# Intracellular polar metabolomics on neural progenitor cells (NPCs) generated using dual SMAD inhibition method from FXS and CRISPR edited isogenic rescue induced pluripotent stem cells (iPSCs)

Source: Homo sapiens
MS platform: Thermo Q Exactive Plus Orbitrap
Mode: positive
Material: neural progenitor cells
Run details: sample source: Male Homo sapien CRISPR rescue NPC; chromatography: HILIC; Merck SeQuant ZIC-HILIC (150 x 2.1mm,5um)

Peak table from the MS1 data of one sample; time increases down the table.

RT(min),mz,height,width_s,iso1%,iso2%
8.64,88.040,7.0e5,21,-,-
8.64,491.157,3.5e5,7,-,-
8.64,317.082,2.9e5,7,-,-
8.64,211.056,2.7e5,7,-,-
8.64,72.056,2.7e5,10,-,-
8.64,138.091,1.6e5,11,-,-
8.64,222.181,1.6e5,28,-,-
8.64,85.042,1.4e5,10,-,-
8.64,227.034,1.2e5,6,-,-
8.66,298.096,7.4e5,13,-,-
8.66,513.139,7.3e5,6,-,-
8.66,119.058,7.1e5,10,-,-
8.66,149.057,6.3e5,8,-,-
8.66,176.055,6.2e5,11,-,-
8.66,100.051,4.8e5,11,-,-
8.66,131.034,4.5e5,10,-,-
8.66,85.029,3.8e5,11,-,-
8.66,131.047,2.7e5,7,-,-
8.66,73.040,2.4e5,8,-,-
8.66,277.061,2.0e5,16,-,-
8.66,157.133,1.6e5,24,-,-
8.69,170.081,2.5e5,6,-,-
8.69,245.113,2.0e5,17,-,-
8.71,179.154,5.4e5,4,-,-
8.71,184.044,5.2e5,13,-,-
8.71,158.044,2.7e5,10,-,-
8.73,184.091,7.7e5,11,-,-
8.73,582.209,5.9e5,16,-,-
8.73,140.011,4.9e5,16,-,-
8.73,470.143,3.7e5,17,-,-
8.73,176.103,2.9e5,20,-,-
8.73,136.021,2.3e5,13,-,-
8.73,71.073,2.3e5,21,-,-
8.73,91.055,2.2e5,10,-,-
8.76,353.095,2.7e5,7,-,-
8.76,185.292,2.5e5,10,-,-
8.76,301.152,2.5e5,11,-,-
8.76,118.084,1.9e5,16,-,-
8.78,469.656,5.5e5,10,-,-
8.78,166.026,4.9e5,13,-,-
8.78,286.590,4.4e5,13,-,-
8.78,111.044,2.8e5,45,-,-
8.78,182.865,2.3e5,14,-,-
8.78,396.164,2.2e5,18,-,-
8.78,116.034,1.7e5,14,-,-
8.80,592.161,6.4e5,10,-,-
8.80,265.079,6.4e5,16,-,-
8.80,159.076,4.1e5,18,-,-
8.80,572.185,3.3e5,8,-,-
8.80,83.050,2.4e5,11,-,-
8.80,91.784,2.4e5,10,-,-
8.83,378.123,7.9e5,14,-,-
8.83,487.072,3.8e5,17,-,-
8.83,405.094,2.5e5,14,-,-
8.83,198.078,2.3e5,11,-,-
8.85,183.995,7.2e5,20,-,-
8.87,263.049,7.3e5,27,-,-
8.87,578.227,4.7e5,8,-,-
8.87,146.165,3.9e5,13,-,-
8.90,184.099,7.9e5,16,-,-
8.90,284.052,3.1e5,11,-,-
8.90,449.087,3.0e5,16,-,-
8.90,221.186,2.6e5,6,-,-
8.90,82.014,2.3e5,40,-,-
8.90,179.154,2.1e5,17,-,-
8.90,246.155,1.7e5,9,-,-
8.92,316.190,5.6e5,10,-,-
8.92,234.076,2.2e5,14,-,-
8.92,315.205,1.6e5,6,-,-
8.92,132.149,1.5e5,7,-,-
8.92,294.202,1.4e5,11,-,-
8.92,178.134,1.3e5,33,-,-
8.92,122.079,1.0e5,9,-,-
8.95,161.165,8.1e4,44,-,-
8.97,264.191,1.9e5,10,-,-
8.97,223.165,1.5e5,9,-,-
8.97,271.103,1.4e5,6,-,-
8.97,119.118,1.1e5,27,-,-
8.97,333.168,9.2e4,17,-,-
8.99,120.102,2.7e5,44,-,-
8.99,142.097,1.9e5,10,-,-
8.99,140.082,1.7e5,29,-,-
8.99,491.032,1.5e5,11,-,-
8.99,151.061,1.2e5,64,-,-
8.99,130.123,1.1e5,11,-,-
8.99,247.106,1.0e5,30,-,-
8.99,428.177,8.7e4,6,-,-
8.99,105.045,8.1e4,77,-,-
9.02,192.032,9.5e4,11,-,-
9.04,431.072,2.4e5,11,-,-
9.04,395.109,1.9e5,9,-,-
9.04,292.102,1.8e5,10,-,-
9.04,187.144,1.7e5,24,-,-
9.04,308.064,1.6e5,11,-,-
9.04,860.111,1.4e5,7,-,-
9.04,310.095,1.1e5,60,-,-
9.04,185.128,1.1e5,58,-,-
9.04,183.076,1.0e5,54,-,-
9.04,210.076,8.6e4,58,-,-
9.06,340.027,7.8e5,16,-,-
9.06,290.020,2.7e5,11,-,-
9.06,88.112,2.5e5,41,-,-
9.06,423.078,1.1e5,6,-,-
9.06,81.034,8.5e4,23,-,-
9.06,470.143,8.4e4,10,-,-
9.06,266.123,7.4e4,10,-,-
9.06,94.045,7.0e4,13,-,-
9.09,112.051,7.0e5,20,-,-
9.09,172.072,1.9e5,13,-,-
9.09,165.067,9.5e4,20,-,-
9.09,258.109,8.9e4,13,-,-
9.09,791.153,8.9e4,10,-,-
9.09,205.082,8.1e4,13,-,-
9.11,168.065,5.9e5,17,-,-
9.11,227.125,5.5e5,10,-,-
9.11,282.118,3.6e5,13,-,-
9.11,422.035,2.8e5,13,-,-
9.11,97.029,2.4e5,44,-,-
9.11,222.116,1.5e5,17,-,-
9.11,315.058,1.2e5,7,-,-
9.11,216.014,1.1e5,10,-,-
9.11,194.092,9.8e4,68,-,-
9.11,325.043,8.0e4,6,-,-
9.14,405.009,6.2e5,14,-,-
9.14,630.073,2.4e5,14,-,-
9.14,917.050,2.2e5,14,-,-
9.14,115.063,1.9e5,13,-,-
9.14,625.114,1.2e5,6,-,-
9.14,322.017,9.6e4,9,-,-
9.14,303.137,9.5e4,10,-,-
9.14,222.076,9.4e4,13,-,-
9.14,239.031,9.0e4,7,-,-
9.14,133.080,8.6e4,11,-,-
9.14,217.118,7.8e4,13,-,-
9.16,97.992,4.1e5,37,-,-
9.16,324.059,3.4e5,11,-,-
9.16,260.052,1.5e5,10,-,-
9.16,615.153,1.5e5,10,-,-
9.16,498.219,8.9e4,7,-,-
9.16,163.053,8.3e4,13,-,-
9.16,156.990,7.3e4,13,-,-
9.16,982.411,7.0e4,11,-,-
9.18,276.118,1.5e5,19,-,-
9.18,653.146,1.0e5,10,-,-
9.18,241.118,9.6e4,17,-,-
9.18,274.092,8.8e4,9,-,-
9.18,196.097,8.7e4,41,-,-
9.18,339.264,7.6e4,24,-,-
9.18,220.118,7.2e4,41,-,-
9.18,213.094,7.1e4,14,-,-
9.21,167.081,7.4e5,16,9,-
9.21,250.093,5.2e5,20,-,-
9.21,139.087,4.7e5,20,-,-
9.21,332.331,4.1e5,37,-,-
9.21,199.107,2.7e5,66,-,-
9.21,194.129,2.6e5,21,-,-
9.21,107.061,2.1e5,71,-,-
9.21,168.149,2.0e5,13,-,-
9.21,236.139,1.8e5,21,-,-
9.21,182.129,1.6e5,24,-,-
9.21,261.126,1.6e5,16,-,-
9.21,262.103,1.5e5,9,-,-
9.21,192.113,1.3e5,21,-,-
9.21,182.165,1.3e5,21,-,-
9.21,225.123,1.2e5,16,-,-
9.21,166.134,1.2e5,17,-,-
9.21,162.102,1.2e5,26,-,-
9.21,148.087,1.1e5,27,-,-
9.21,210.124,1.1e5,29,-,-
9.21,205.097,1.1e5,43,-,-
9.21,168.113,1.1e5,27,-,-
9.21,194.081,1.0e5,47,-,-
9.21,146.117,8.6e4,11,-,-
9.21,224.091,8.0e4,61,-,-
9.21,169.069,7.7e4,13,-,-
9.21,203.102,6.6e4,58,-,-
9.23,247.166,1.7e5,107,-,-
9.23,144.102,1.2e5,34,-,-
9.23,279.686,1.1e5,16,-,-
9.23,202.107,9.9e4,71,-,-
9.23,175.144,9.8e4,20,-,-
9.23,118.091,9.6e4,27,-,-
9.23,204.123,9.4e4,31,-,-
9.23,165.113,8.3e4,19,-,-
9.23,155.154,7.7e4,21,-,-
9.23,75.058,6.3e4,10,-,-
9.25,156.042,2.4e5,27,-,-
9.25,191.066,2.0e5,14,-,-
9.25,158.129,1.3e5,29,-,-
9.25,294.202,1.2e5,11,-,-
9.25,89.108,1.2e5,13,-,-
9.25,222.181,1.1e5,13,-,-
9.25,156.149,8.4e4,11,-,-
9.25,143.118,8.2e4,30,-,-
9.28,231.097,7.4e5,16,-,-
9.28,250.051,5.3e5,20,-,-
9.28,280.186,3.2e5,10,-,-
9.28,264.191,2.0e5,11,-,-
9.28,121.076,1.3e5,37,-,-
9.28,191.186,1.1e5,7,-,-
